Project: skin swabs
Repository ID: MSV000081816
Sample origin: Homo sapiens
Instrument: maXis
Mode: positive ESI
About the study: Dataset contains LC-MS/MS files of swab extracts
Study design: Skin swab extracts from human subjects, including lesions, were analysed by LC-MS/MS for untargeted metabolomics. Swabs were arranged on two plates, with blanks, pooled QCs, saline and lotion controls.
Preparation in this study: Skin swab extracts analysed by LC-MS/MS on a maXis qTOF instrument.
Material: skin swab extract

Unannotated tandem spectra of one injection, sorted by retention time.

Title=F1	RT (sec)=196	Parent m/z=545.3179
# MZ	Int.
90.066	0.19
133.084	1.00
161.120	0.20
177.114	0.47
199.091	0.29
206.116	0.25
206.141	0.19
221.139	0.39
239.150	0.19
243.122	0.68
260.183	0.29
283.173	0.34
285.174	0.19
290.168	0.19
294.181	0.25
331.172	0.27
346.131	0.18
347.118	0.18
351.147	0.22
361.999	0.31
371.232	0.81
377.891	0.27
410.168	0.30
419.232	0.19
448.263	0.34
450.239	0.23
463.252	0.36
467.231	0.23
481.319	0.23
501.333	0.30
502.305	0.28
525.203	0.20
526.292	0.27
542.356	0.20
542.780	0.25
545.315	0.55
END

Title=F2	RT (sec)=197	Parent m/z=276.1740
# MZ	Int.
93.070	0.10
94.061	0.10
96.067	0.10
103.054	0.18
111.010	0.15
138.137	0.20
150.130	0.15
162.100	0.10
176.142	0.11
185.119	0.16
188.130	1.00
189.131	0.11
192.019	0.14
206.138	0.19
215.155	0.13
232.112	0.12
232.183	0.97
233.185	0.27
259.152	0.12
260.167	0.09
266.920	0.08
276.177	0.76
END

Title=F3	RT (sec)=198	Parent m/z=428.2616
# MZ	Int.
83.047	0.06
87.052	0.07
89.060	0.40
102.069	0.12
103.074	0.14
131.072	0.12
133.085	0.87
145.099	0.11
168.108	0.12
175.085	0.08
175.136	0.07
177.113	1.00
193.048	0.08
198.125	0.07
219.120	0.08
221.142	0.38
229.134	0.11
234.144	0.09
249.169	0.13
254.170	0.08
281.194	0.10
285.087	0.07
294.680	0.09
309.186	0.08
311.210	0.08
327.203	0.13
331.201	0.06
341.017	0.07
356.160	0.08
361.111	0.08
362.727	0.07
370.925	0.08
371.182	0.07
398.249	0.07
411.208	0.07
415.253	0.12
END

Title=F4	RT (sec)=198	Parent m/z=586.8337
# MZ	Int.
89.060	0.28
133.087	1.00
153.080	0.54
157.083	0.22
177.111	0.43
217.106	0.55
222.136	0.21
228.122	0.23
233.069	0.26
239.149	0.55
261.133	0.66
270.143	0.19
287.150	0.39
305.178	0.22
316.689	0.37
342.233	0.20
349.181	0.32
350.704	0.27
382.222	0.28
384.234	0.34
393.208	0.29
419.254	0.20
456.789	0.20
521.266	0.30
526.293	0.23
567.326	0.76
567.836	0.62
568.340	0.19
570.359	0.27
575.844	0.93
576.363	0.37
576.823	0.21
578.316	0.64
578.819	0.40
579.326	0.25
584.351	0.24
END

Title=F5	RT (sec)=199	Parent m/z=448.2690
# MZ	Int.
89.058	0.41
128.074	0.16
133.087	0.86
166.089	0.20
177.114	0.70
193.049	1.00
194.051	0.14
194.072	0.21
196.082	0.13
210.117	0.25
219.123	0.16
223.040	0.12
232.129	0.12
237.081	0.24
263.152	0.13
265.170	0.21
267.105	0.17
270.824	0.15
276.146	0.17
325.079	0.12
331.168	0.14
349.670	0.13
397.965	0.19
404.218	0.14
407.254	0.25
410.177	0.13
428.269	0.16
431.195	0.23
431.438	0.14
439.251	0.41
439.759	0.42
END

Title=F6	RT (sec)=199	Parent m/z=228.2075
# MZ	Int.
105.035	0.27
113.964	0.13
138.106	0.25
139.075	0.11
165.066	0.11
183.147	1.00
186.147	0.14
188.886	0.12
191.102	0.12
211.126	0.13
END

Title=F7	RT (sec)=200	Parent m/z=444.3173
# MZ	Int.
101.061	0.20
103.042	0.22
103.076	0.20
117.090	0.18
124.085	0.19
133.081	0.35
134.114	0.23
147.099	0.55
163.097	0.17
175.094	0.22
177.112	0.17
185.110	0.24
191.127	0.30
193.056	0.28
205.148	0.24
218.120	0.21
222.125	0.15
225.095	0.19
239.030	0.18
243.157	0.19
249.145	0.21
249.171	0.20
262.146	0.17
283.173	0.14
307.222	0.18
307.971	0.15
353.221	0.15
410.280	0.19
415.259	0.18
425.238	0.17
426.370	0.14
427.286	1.00
428.294	0.14
429.301	0.18
437.272	0.20
444.311	0.40
END

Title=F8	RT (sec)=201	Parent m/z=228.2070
# MZ	Int.
109.114	0.75
115.038	0.18
156.136	0.82
184.161	0.36
192.106	1.00
209.121	0.67
210.149	0.61
211.066	0.68
END

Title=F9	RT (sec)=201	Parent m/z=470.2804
# MZ	Int.
89.059	0.72
90.065	0.71
111.072	0.33
117.091	0.36
122.044	0.29
131.071	0.27
133.081	0.48
155.088	0.43
164.920	0.32
166.088	0.30
175.097	0.33
177.112	1.00
178.114	0.29
179.071	0.47
195.125	0.32
210.113	0.33
214.061	0.34
217.141	0.28
243.147	0.42
249.174	0.28
254.141	0.37
260.109	0.45
267.119	0.58
277.088	0.41
348.266	0.40
354.275	0.32
417.277	0.30
450.790	0.27
458.789	0.43
459.292	0.51
461.262	0.93
461.765	0.52
467.295	0.27
467.809	0.35
468.239	0.28
END

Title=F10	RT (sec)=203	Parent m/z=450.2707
# MZ	Int.
89.059	1.00
99.039	0.54
111.043	0.91
133.076	0.78
139.075	0.40
151.097	0.47
189.073	0.51
189.147	0.45
193.060	0.12
217.104	0.38
226.101	0.34
229.048	0.50
231.113	0.46
265.162	0.49
278.099	0.45
284.694	0.10
292.061	0.18
306.074	0.65
327.199	0.23
379.048	0.61
383.122	0.37
409.070	0.45
412.148	0.36
416.133	0.35
427.871	0.26
432.306	0.30
436.221	0.52
437.226	0.34
447.233	0.46
447.864	0.76
450.276	0.53
END

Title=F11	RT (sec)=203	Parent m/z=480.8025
# MZ	Int.
89.061	0.46
117.094	0.10
131.070	0.10
133.088	1.00
177.111	0.54
178.127	0.08
190.115	0.07
195.204	0.11
212.135	0.08
221.135	0.11
223.150	0.10
232.129	0.12
258.132	0.07
265.163	0.25
266.160	0.07
272.204	0.08
287.137	0.07
316.714	0.08
317.159	0.09
324.715	0.11
326.976	0.08
337.002	0.10
355.239	0.07
397.254	0.09
406.752	0.11
408.834	0.08
455.195	0.08
461.272	0.08
462.228	0.07
478.249	0.10
478.310	0.07
479.245	0.15
END

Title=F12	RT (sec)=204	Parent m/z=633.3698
# MZ	Int.
89.059	0.28
95.048	0.10
133.085	1.00
134.085	0.23
153.091	0.12
155.070	0.12
175.096	0.18
177.115	0.35
193.085	0.11
195.125	0.25
199.093	0.15
229.103	0.11
239.144	0.16
283.171	0.13
284.175	0.16
287.145	0.29
307.180	0.12
331.177	0.17
360.199	0.18
361.209	0.10
382.216	0.11
393.206	0.10
427.265	0.16
437.294	0.10
460.272	0.12
470.776	0.15
481.266	0.20
503.299	0.12
514.790	0.16
515.803	0.10
567.301	0.12
596.157	0.10
611.361	0.20
622.380	0.11
630.313	0.21
633.369	0.57
END

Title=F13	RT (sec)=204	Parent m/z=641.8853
# MZ	Int.
89.059	0.70
90.064	0.20
103.077	0.20
107.068	0.15
129.055	0.15
133.084	0.54
151.071	0.17
177.110	0.44
178.119	0.18
181.066	0.16
195.124	0.33
214.113	0.15
221.135	0.30
246.077	0.16
283.175	0.29
287.147	0.15
331.169	0.16
338.189	0.17
344.235	0.16
345.134	0.18
351.193	0.21
372.229	0.21
390.257	0.15
391.747	0.16
394.204	0.14
408.269	0.15
431.116	0.21
476.300	0.16
479.292	0.19
493.315	0.17
536.831	0.28
558.311	0.17
633.371	1.00
633.872	0.42
634.374	0.17
641.881	0.48
END

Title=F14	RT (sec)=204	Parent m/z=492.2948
# MZ	Int.
80.053	0.14
89.061	0.35
103.081	0.12
125.096	0.09
130.085	0.13
133.087	0.74
144.076	0.11
148.107	0.10
166.090	0.13
177.114	0.31
181.066	0.12
193.049	1.00
194.053	0.10
195.108	0.14
203.123	0.11
221.137	0.32
233.073	0.10
237.077	0.96
238.079	0.14
245.116	0.12
254.152	0.13
277.094	0.10
308.218	0.10
375.191	0.12
414.765	0.10
419.221	0.11
471.913	0.10
472.236	0.10
475.217	0.97
476.212	0.20
477.228	0.11
481.300	0.10
483.269	0.14
483.797	0.15
489.339	0.11
490.263	0.12
END

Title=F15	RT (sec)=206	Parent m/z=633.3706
# MZ	Int.
103.988	0.28
117.087	0.26
133.082	0.38
171.076	0.32
177.111	0.36
195.117	0.31
201.121	0.42
204.126	0.37
219.077	0.26
239.152	0.26
252.097	0.24
279.129	0.25
287.146	0.25
320.190	0.31
323.170	0.22
325.105	0.30
326.119	0.28
338.189	0.50
349.134	0.24
447.218	0.28
454.215	0.29
455.269	0.26
463.233	0.35
467.950	0.25
483.072	0.23
496.131	0.28
503.298	0.34
535.824	0.26
550.262	0.31
569.318	0.27
577.376	0.29
619.276	0.38
630.340	0.43
631.364	0.50
631.580	0.26
633.362	1.00
END

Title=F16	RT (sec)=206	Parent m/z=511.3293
# MZ	Int.
89.060	0.98
90.060	0.40
103.072	0.33
131.072	0.36
133.086	1.00
137.098	0.32
155.104	0.36
177.112	0.68
177.160	0.25
188.119	0.19
195.043	0.21
227.124	0.20
249.120	0.21
265.170	0.35
274.185	0.25
277.132	0.20
296.191	0.27
317.705	0.24
333.072	0.32
375.205	0.30
397.237	0.20
436.220	0.20
494.591	0.35
495.307	0.25
502.813	0.44
503.162	0.20
503.318	0.22
503.819	0.73
505.290	0.81
505.792	0.31
507.571	0.36
509.775	0.24
END

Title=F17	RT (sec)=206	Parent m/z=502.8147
# MZ	Int.
103.036	0.16
104.079	0.17
133.086	1.00
134.091	0.33
175.110	0.34
193.044	0.14
199.097	0.15
204.135	0.17
206.047	0.14
221.144	0.36
234.074	0.18
237.077	0.33
243.118	0.14
243.155	0.28
263.148	0.14
271.152	0.21
284.181	0.15
309.157	0.18
309.196	0.17
325.135	0.15
333.061	0.36
334.011	0.16
341.177	0.15
345.730	0.18
393.218	0.19
397.749	0.19
437.240	0.18
438.933	0.16
450.782	0.24
465.978	0.17
482.276	0.16
485.103	0.16
485.300	0.19
489.183	0.15
489.254	0.19
494.802	0.28
END

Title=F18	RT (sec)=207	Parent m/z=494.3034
# MZ	Int.
89.057	0.75
133.086	0.63
134.090	0.71
177.110	1.00
189.050	0.28
220.089	0.33
222.140	0.38
243.149	0.36
251.086	0.20
273.020	0.34
284.060	0.30
296.114	0.25
311.209	0.26
312.078	0.38
368.210	0.22
376.146	0.40
396.264	0.22
406.255	0.40
411.222	0.33
431.201	0.21
437.217	0.36
437.239	0.28
463.248	0.22
464.797	0.34
471.912	0.53
472.254	0.45
472.916	0.25
474.134	0.24
481.275	0.43
485.295	0.34
487.787	0.30
END

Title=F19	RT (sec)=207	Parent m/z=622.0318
# MZ	Int.
156.008	0.05
156.075	0.06
311.082	1.00
312.086	0.15
313.090	0.06
333.065	0.04
622.031	0.38
END

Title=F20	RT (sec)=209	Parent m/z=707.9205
# MZ	Int.
89.056	0.16
99.044	0.14
133.084	0.86
155.072	0.21
175.092	0.16
177.106	0.14
178.113	0.15
199.095	0.15
219.118	0.17
221.132	0.14
223.138	0.14
235.136	0.15
239.141	0.14
240.187	0.15
243.121	0.16
273.135	0.15
283.173	0.19
305.151	0.13
311.081	0.14
332.179	0.13
345.165	0.14
388.248	0.16
393.208	0.24
425.114	0.13
460.767	0.15
474.950	0.13
481.262	0.27
525.296	0.35
558.820	0.14
609.378	0.13
654.876	0.15
686.408	0.20
699.415	0.40
700.397	0.29
705.565	0.21
707.923	1.00
END

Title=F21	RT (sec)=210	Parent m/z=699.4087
# MZ	Int.
89.058	0.20
131.070	0.11
133.085	0.70
135.099	0.15
138.092	0.14
163.094	0.16
177.111	0.48
221.135	0.16
285.133	0.11
309.188	0.29
311.088	0.13
327.201	0.11
349.185	0.11
360.201	0.14
371.221	0.21
375.192	0.15
381.699	0.12
382.724	0.11
394.236	0.14
397.075	0.12
415.965	0.13
417.223	0.11
419.228	0.15
430.766	0.13
463.258	0.21
482.307	0.13
526.242	0.11
605.311	0.16
640.940	0.14
655.029	0.23
677.395	0.15
688.879	0.15
689.403	0.15
696.869	0.13
697.905	0.16
699.410	1.00
END

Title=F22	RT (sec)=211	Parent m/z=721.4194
# MZ	Int.
85.047	0.16
89.063	0.18
107.084	0.15
113.056	0.19
123.081	0.14
133.086	0.78
151.101	0.17
155.051	0.20
167.108	0.15
177.115	0.75
178.118	0.15
195.117	0.18
283.185	0.27
287.144	0.14
309.187	0.30
327.202	0.23
329.110	0.16
359.119	0.14
369.695	0.17
371.227	0.22
412.768	0.16
415.253	0.22
457.253	0.19
460.259	0.19
461.215	0.15
461.365	0.19
482.264	0.16
503.313	0.29
504.293	0.17
529.264	0.17
602.862	0.26
621.525	0.17
646.369	0.16
696.327	0.16
719.331	0.15
721.424	1.00
END

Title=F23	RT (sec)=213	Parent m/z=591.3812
# MZ	Int.
84.048	0.39
87.039	0.24
89.061	0.43
90.977	0.30
117.055	0.23
133.083	1.00
145.093	0.26
173.104	0.42
175.100	0.41
189.046	0.26
243.161	0.41
244.016	0.27
265.164	0.29
309.196	0.23
311.227	0.33
347.074	0.26
362.278	0.23
365.968	0.31
367.107	0.26
381.085	0.26
397.242	0.31
415.063	0.33
458.032	0.31
464.977	0.24
467.104	0.24
545.621	0.34
547.229	0.28
547.623	0.25
554.158	0.23
559.954	0.42
582.861	0.56
583.356	0.39
586.289	0.27
589.296	0.55
589.587	0.27
591.389	0.42
END

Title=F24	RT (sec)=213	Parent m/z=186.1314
# MZ	Int.
83.085	0.24
123.120	0.12
127.094	0.14
129.074	0.20
139.110	0.18
143.995	0.20
145.103	0.60
161.108	0.28
163.115	1.00
END

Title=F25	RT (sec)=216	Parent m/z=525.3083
# MZ	Int.
89.065	0.58
101.067	0.30
107.070	0.28
133.087	1.00
134.091	0.35
146.932	0.22
151.101	0.27
175.100	0.22
177.113	0.96
178.116	0.31
195.121	0.23
217.108	0.36
221.140	0.42
228.121	0.43
239.136	0.28
243.118	0.22
252.190	0.27
253.201	0.25
266.164	0.29
270.810	0.25
275.152	0.24
283.179	0.46
284.183	0.25
290.176	0.26
318.250	0.22
327.194	0.84
328.197	0.22
331.190	0.24
375.190	0.26
382.717	0.32
420.226	0.22
435.948	0.22
464.256	0.28
501.598	0.22
507.290	0.23
523.276	0.41
END

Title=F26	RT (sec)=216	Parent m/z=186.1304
# MZ	Int.
111.115	0.12
117.074	0.20
119.070	0.14
126.986	0.12
127.095	0.15
129.969	0.08
130.122	0.16
145.105	0.71
145.870	0.05
145.994	0.11
158.115	0.10
163.114	0.86
163.941	0.12
164.126	0.12
169.125	0.14
181.127	0.09
186.130	1.00
END

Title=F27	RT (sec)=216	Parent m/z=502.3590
# MZ	Int.
89.058	0.22
103.081	0.25
117.087	0.14
133.086	0.29
145.090	0.21
146.090	0.21
147.100	0.16
157.139	0.35
177.110	0.17
191.149	0.22
192.064	0.16
203.131	0.24
205.148	0.11
206.152	0.12
228.117	0.24
251.107	0.14
258.150	0.18
263.186	0.24
264.187	0.12
267.182	0.15
270.876	0.14
296.173	0.13
297.185	0.18
321.245	0.17
329.249	0.14
397.163	0.11
427.287	0.30
428.293	0.14
465.281	0.16
477.092	0.10
485.337	1.00
486.333	0.47
487.346	0.14
500.296	0.11
500.345	0.13
502.355	0.90
END

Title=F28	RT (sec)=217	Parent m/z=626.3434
# MZ	Int.
88.047	0.20
89.060	0.68
103.039	0.21
113.062	0.36
131.059	0.16
131.072	0.19
133.087	1.00
135.092	0.17
166.088	0.20
175.098	0.21
177.113	0.66
188.102	0.26
189.045	0.18
193.056	0.29
194.056	0.17
216.098	0.20
221.136	0.27
228.911	0.18
232.145	0.24
265.159	0.34
266.110	0.17
281.094	0.23
287.905	0.20
309.185	0.26
311.190	0.17
353.214	0.17
401.389	0.18
532.260	0.22
607.300	0.27
608.295	0.25
615.361	0.59
623.333	0.23
623.848	0.32
623.889	0.41
624.378	0.32
626.336	0.69
END

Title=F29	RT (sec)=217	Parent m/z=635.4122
# MZ	Int.
89.058	0.24
124.084	0.15
131.068	0.09
133.085	1.00
134.087	0.10
135.088	0.12
175.094	0.10
177.112	0.49
178.111	0.09
193.050	0.14
199.130	0.09
219.128	0.10
221.144	0.12
237.128	0.09
238.160	0.10
248.882	0.10
257.111	0.10
263.150	0.14
287.176	0.12
295.119	0.12
321.024	0.12
325.111	0.12
327.221	0.10
339.717	0.11
404.742	0.09
437.227	0.10
449.771	0.12
485.307	0.10
580.630	0.16
581.225	0.15
599.263	0.12
622.278	0.09
626.870	0.10
627.351	0.13
632.022	0.11
633.830	0.11
END

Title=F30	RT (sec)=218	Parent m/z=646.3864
# MZ	Int.
87.040	0.22
89.057	0.54
103.076	0.16
133.084	0.90
134.089	0.29
144.077	0.31
157.088	0.18
159.085	0.21
177.116	0.75
178.115	0.26
208.147	0.17
210.110	0.22
221.136	0.23
254.146	0.19
276.149	0.16
415.257	0.18
419.221	0.16
438.229	0.19
486.304	0.17
547.330	0.17
553.894	0.18
573.360	0.17
609.354	0.20
625.350	0.21
626.385	0.38
634.889	0.58
635.390	0.55
635.895	0.66
637.373	0.25
637.878	0.16
643.295	0.17
643.405	0.56
643.892	0.64
644.270	0.21
644.404	0.51
646.383	1.00
END

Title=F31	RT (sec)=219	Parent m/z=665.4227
# MZ	Int.
102.066	0.13
117.096	0.14
131.076	0.17
133.083	0.39
133.104	0.19
144.075	0.16
154.102	0.12
177.112	0.38
191.091	0.12
193.050	0.47
195.123	0.19
213.123	0.13
218.142	0.13
221.140	0.28
229.150	0.12
265.151	0.20
271.169	0.11
331.185	0.11
362.188	0.13
387.209	0.12
477.989	0.18
525.295	0.17
537.010	0.13
560.014	0.14
563.269	0.12
622.015	0.48
622.174	0.12
623.044	0.21
626.363	0.18
631.657	0.11
649.376	0.22
651.341	0.16
656.906	0.48
657.405	0.34
659.874	0.12
665.420	1.00
END

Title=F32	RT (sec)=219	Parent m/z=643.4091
# MZ	Int.
89.064	0.42
133.084	1.00
135.089	0.50
199.096	0.44
215.068	0.65
221.143	0.37
222.144	0.52
239.049	0.39
259.089	0.36
275.128	0.41
282.183	0.40
287.204	0.60
308.168	0.40
325.129	0.43
349.006	0.33
358.208	0.52
361.159	0.36
371.238	0.47
419.235	0.55
421.231	0.46
521.048	0.63
525.295	0.38
530.820	0.42
538.023	0.44
569.310	0.49
591.321	0.64
591.358	0.35
592.252	0.34
599.654	0.53
608.830	0.51
617.303	0.41
619.346	0.39
623.357	0.48
640.291	0.35
640.403	0.34
641.329	0.79
END

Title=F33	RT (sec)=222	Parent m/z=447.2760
# MZ	Int.
89.058	0.07
89.077	0.16
124.083	0.17
133.088	1.00
145.098	0.23
147.105	0.15
168.108	0.17
177.111	0.37
200.123	0.26
211.069	0.18
211.110	0.13
221.138	0.22
222.141	0.19
247.130	0.14
261.152	0.12
266.846	0.09
277.165	0.11
301.019	0.25
326.147	0.22
327.661	0.14
349.166	0.12
351.210	0.06
359.997	0.14
390.188	0.07
391.444	0.07
397.254	0.08
400.856	0.09
405.147	0.15
431.210	0.10
438.143	0.24
END

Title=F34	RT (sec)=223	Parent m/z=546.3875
# MZ	Int.
89.058	0.27
105.082	0.16
119.084	0.23
126.035	0.16
133.084	0.38
134.092	0.20
141.016	0.19
145.083	0.26
145.121	0.17
147.099	0.16
177.108	0.49
177.148	0.17
189.040	0.16
191.129	0.23
205.155	0.23
209.139	0.15
226.106	0.21
249.107	0.16
263.179	0.19
315.145	0.16
317.189	0.19
320.976	0.17
329.092	0.14
336.209	0.19
338.091	0.32
352.998	0.16
364.188	0.16
401.215	0.18
457.068	0.18
507.042	0.17
529.367	0.16
531.357	0.38
541.998	0.22
543.272	0.20
544.376	0.17
546.385	1.00
END

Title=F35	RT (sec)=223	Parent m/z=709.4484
# MZ	Int.
81.067	0.44
87.048	0.35
89.063	0.60
121.060	0.31
133.087	0.72
144.078	0.51
166.090	0.64
177.114	0.96
191.125	0.36
193.050	0.52
194.137	0.28
221.129	0.29
225.098	0.35
237.073	0.76
249.168	0.47
266.166	0.28
266.206	0.32
277.085	0.28
285.182	0.43
301.902	0.28
317.057	0.44
325.128	0.35
331.178	0.40
376.843	0.28
432.310	0.27
453.214	0.26
472.030	0.28
474.288	0.36
494.925	0.45
525.262	0.26
564.185	0.43
582.030	0.44
636.358	0.28
671.158	0.42
701.440	0.56
709.446	1.00
END

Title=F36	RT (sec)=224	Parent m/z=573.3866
# MZ	Int.
91.056	0.43
103.075	0.32
109.067	0.46
133.089	1.00
147.103	0.64
161.110	0.32
222.138	0.22
228.120	0.36
285.114	0.31
292.177	0.33
327.894	0.31
333.233	0.32
344.118	0.28
351.241	0.26
389.969	0.30
391.218	0.40
413.152	0.28
431.022	0.21
437.230	0.28
438.257	0.27
446.761	0.28
458.165	0.29
459.308	0.27
467.885	0.21
503.305	0.21
512.112	0.25
512.222	0.22
512.977	0.27
513.087	0.31
518.325	0.25
539.312	0.27
552.104	0.43
556.320	0.31
558.279	0.31
570.411	0.47
571.860	0.23
END

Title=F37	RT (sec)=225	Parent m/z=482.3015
# MZ	Int.
80.056	0.10
89.061	0.58
131.073	0.07
133.087	1.00
134.088	0.08
144.077	0.06
155.074	0.06
155.106	0.17
163.087	0.05
166.086	0.07
177.112	0.76
178.111	0.14
188.099	0.06
191.068	0.07
199.124	0.08
205.125	0.09
208.129	0.06
211.110	0.06
221.108	0.07
221.140	0.35
232.127	0.16
241.119	0.06
244.903	0.06
245.131	0.07
291.101	0.06
348.729	0.08
355.229	0.05
371.259	0.08
378.139	0.05
383.228	0.05
398.245	0.09
402.916	0.06
426.238	0.07
429.273	0.06
460.253	0.07
480.252	0.09
END

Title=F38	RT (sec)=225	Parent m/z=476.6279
# MZ	Int.
89.059	0.54
133.086	1.00
134.089	0.21
146.094	0.11
175.099	0.27
177.111	0.64
191.139	0.10
198.128	0.13
203.119	0.15
217.115	0.15
220.134	0.10
221.144	0.20
234.070	0.09
244.158	0.15
265.162	0.09
268.195	0.15
279.016	0.09
293.226	0.11
301.061	0.09
309.196	0.19
323.228	0.09
353.221	0.11
356.205	0.09
367.069	0.10
377.256	0.09
381.287	0.08
386.052	0.11
396.230	0.11
397.238	0.19
398.240	0.09
415.252	0.08
437.408	0.11
437.948	0.10
447.730	0.14
460.304	0.13
END

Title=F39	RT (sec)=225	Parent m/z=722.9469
# MZ	Int.
89.057	0.32
95.047	0.28
133.084	0.35
133.099	0.20
160.092	0.16
177.113	1.00
184.147	0.19
195.091	0.16
224.103	0.23
272.134	0.16
281.111	0.18
287.126	0.20
300.189	0.18
303.153	0.16
312.153	0.23
320.176	0.23
343.151	0.22
360.226	0.20
373.187	0.21
409.175	0.18
413.887	0.33
414.194	0.16
418.133	0.22
429.960	0.16
481.172	0.20
482.252	0.20
556.226	0.18
602.709	0.35
628.945	0.22
647.112	0.39
670.411	0.18
673.357	0.18
689.397	0.23
692.918	0.22
719.888	0.16
721.429	0.26
END

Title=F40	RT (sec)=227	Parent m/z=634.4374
# MZ	Int.
86.093	0.07
104.072	0.10
116.076	0.10
144.038	0.10
177.109	0.09
207.156	0.08
229.169	0.06
263.181	0.06
291.071	0.05
310.203	0.08
325.184	0.08
340.794	0.05
351.242	0.07
400.199	0.10
415.195	0.05
423.072	0.07
425.269	0.06
441.761	0.07
452.254	0.05
459.923	0.09
464.118	0.05
467.189	0.07
529.454	0.09
545.309	0.07
546.236	0.09
559.371	0.06
569.425	0.09
616.080	0.09
617.411	0.15
621.334	0.09
623.358	0.08
631.924	0.16
632.208	0.07
632.424	0.12
632.705	0.13
634.439	1.00
END
